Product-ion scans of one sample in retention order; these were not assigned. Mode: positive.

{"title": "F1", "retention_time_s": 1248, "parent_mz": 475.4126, "peaks": [[417.371, 20], [418.374, 7], [473.345, 8], [473.396, 28], [475.412, 100]]}

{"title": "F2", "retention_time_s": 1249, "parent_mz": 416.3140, "peaks": [[110.097, 4], [138.092, 10], [139.096, 1], [416.314, 100]]}

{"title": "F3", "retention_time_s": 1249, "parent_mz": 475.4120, "peaks": [[417.370, 22], [473.345, 11], [473.397, 21], [475.413, 100]]}

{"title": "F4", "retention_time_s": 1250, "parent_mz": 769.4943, "peaks": [[226.952, 5], [733.609, 5], [767.470, 36], [769.485, 100]]}

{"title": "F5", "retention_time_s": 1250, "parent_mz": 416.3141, "peaks": [[69.070, 1], [110.096, 3], [138.092, 10], [139.095, 1], [416.314, 100]]}

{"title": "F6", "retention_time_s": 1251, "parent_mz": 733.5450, "peaks": [[393.298, 5], [733.545, 100]]}

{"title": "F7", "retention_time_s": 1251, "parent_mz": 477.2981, "peaks": [[417.369, 9], [475.376, 4], [475.412, 27], [477.298, 100]]}

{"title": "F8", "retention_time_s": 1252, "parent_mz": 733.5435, "peaks": [[226.951, 6], [393.298, 38], [394.301, 5], [733.544, 100]]}

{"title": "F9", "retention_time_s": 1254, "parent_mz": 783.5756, "peaks": [[393.298, 100], [394.302, 24], [413.267, 48], [414.271, 12]]}

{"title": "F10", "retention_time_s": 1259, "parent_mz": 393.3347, "peaks": [[149.024, 11], [393.335, 100]]}

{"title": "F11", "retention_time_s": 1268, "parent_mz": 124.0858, "peaks": [[77.039, 3], [83.061, 7], [106.065, 2], [122.097, 35], [124.087, 100]]}

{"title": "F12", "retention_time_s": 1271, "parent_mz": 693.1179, "peaks": [[693.117, 100], [693.480, 2]]}

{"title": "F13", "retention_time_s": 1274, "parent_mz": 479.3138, "peaks": [[381.205, 8], [391.224, 34], [392.229, 12], [393.234, 3], [417.277, 6], [432.300, 100], [433.304, 29], [434.305, 5]]}

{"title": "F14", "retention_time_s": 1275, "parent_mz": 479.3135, "peaks": [[381.204, 7], [391.225, 33], [392.229, 12], [417.277, 5], [432.300, 100], [433.304, 28], [434.308, 5]]}

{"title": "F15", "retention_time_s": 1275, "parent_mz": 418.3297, "peaks": [[69.070, 2], [97.065, 2], [123.042, 1], [140.107, 23], [141.111, 3], [418.330, 100]]}

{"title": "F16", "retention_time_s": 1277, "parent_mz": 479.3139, "peaks": [[381.204, 9], [391.225, 43], [392.230, 11], [417.278, 7], [432.301, 100], [433.303, 29], [434.308, 5], [477.335, 5], [477.427, 5]]}

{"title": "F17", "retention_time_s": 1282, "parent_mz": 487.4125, "peaks": [[485.360, 7], [485.396, 9], [487.413, 100]]}

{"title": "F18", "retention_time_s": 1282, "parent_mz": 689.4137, "peaks": [[379.090, 49], [380.093, 11], [411.116, 100], [412.120, 21], [689.413, 12]]}

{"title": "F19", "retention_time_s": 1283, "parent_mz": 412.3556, "peaks": [[412.355, 100]]}

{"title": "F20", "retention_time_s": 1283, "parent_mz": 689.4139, "peaks": [[379.091, 52], [380.094, 10], [411.117, 100], [412.120, 19], [413.121, 4], [689.413, 12]]}

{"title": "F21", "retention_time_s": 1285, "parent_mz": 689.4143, "peaks": [[379.091, 49], [380.093, 15], [411.117, 100], [412.121, 22], [413.122, 4], [689.416, 12]]}

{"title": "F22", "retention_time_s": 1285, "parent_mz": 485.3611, "peaks": [[208.059, 36], [485.361, 100]]}

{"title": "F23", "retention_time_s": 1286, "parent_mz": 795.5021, "peaks": [[491.262, 5], [795.503, 100]]}

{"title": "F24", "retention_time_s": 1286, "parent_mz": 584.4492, "peaks": [[584.451, 100]]}

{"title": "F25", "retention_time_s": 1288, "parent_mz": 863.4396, "peaks": [[83.049, 2], [98.985, 1], [147.117, 2], [181.026, 21], [182.030, 1], [479.231, 2], [549.273, 1], [795.501, 2], [796.504, 1], [847.407, 3], [848.409, 1], [861.657, 1], [863.439, 100]]}

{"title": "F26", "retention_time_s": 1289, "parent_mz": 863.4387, "peaks": [[83.049, 2], [98.984, 1], [147.117, 2], [181.026, 23], [182.029, 1], [479.233, 1], [549.276, 1], [795.502, 4], [796.505, 2], [797.509, 1], [847.405, 2], [848.412, 1], [861.658, 1], [863.440, 100]]}

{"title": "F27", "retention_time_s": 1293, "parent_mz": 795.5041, "peaks": [[79.055, 1], [85.028, 1], [91.055, 2], [97.029, 1], [489.245, 3], [493.277, 1], [547.325, 2], [793.486, 1], [795.502, 100]]}

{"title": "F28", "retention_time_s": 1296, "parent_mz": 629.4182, "peaks": [[325.214, 4], [327.194, 5], [627.460, 5], [629.418, 100]]}

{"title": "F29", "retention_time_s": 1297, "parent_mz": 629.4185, "peaks": [[124.087, 12], [305.212, 5], [325.213, 5], [327.193, 6], [629.418, 100]]}

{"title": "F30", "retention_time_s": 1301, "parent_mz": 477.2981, "peaks": [[389.209, 100], [390.212, 31], [391.217, 3], [475.411, 4]]}

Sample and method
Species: Pseudo-nitzschia multistriata
Instrument: Bruker Daltonics maXis series
Preparation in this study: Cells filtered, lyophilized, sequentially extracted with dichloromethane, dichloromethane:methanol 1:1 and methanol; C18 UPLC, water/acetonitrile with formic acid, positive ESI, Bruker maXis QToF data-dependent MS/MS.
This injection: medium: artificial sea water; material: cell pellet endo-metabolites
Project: MetaboLights MTBLS1714 - GNPS A metabolomics exploration of the sexual phase in the marine diatom Pseudo-nitzschia multistriata
MassIVE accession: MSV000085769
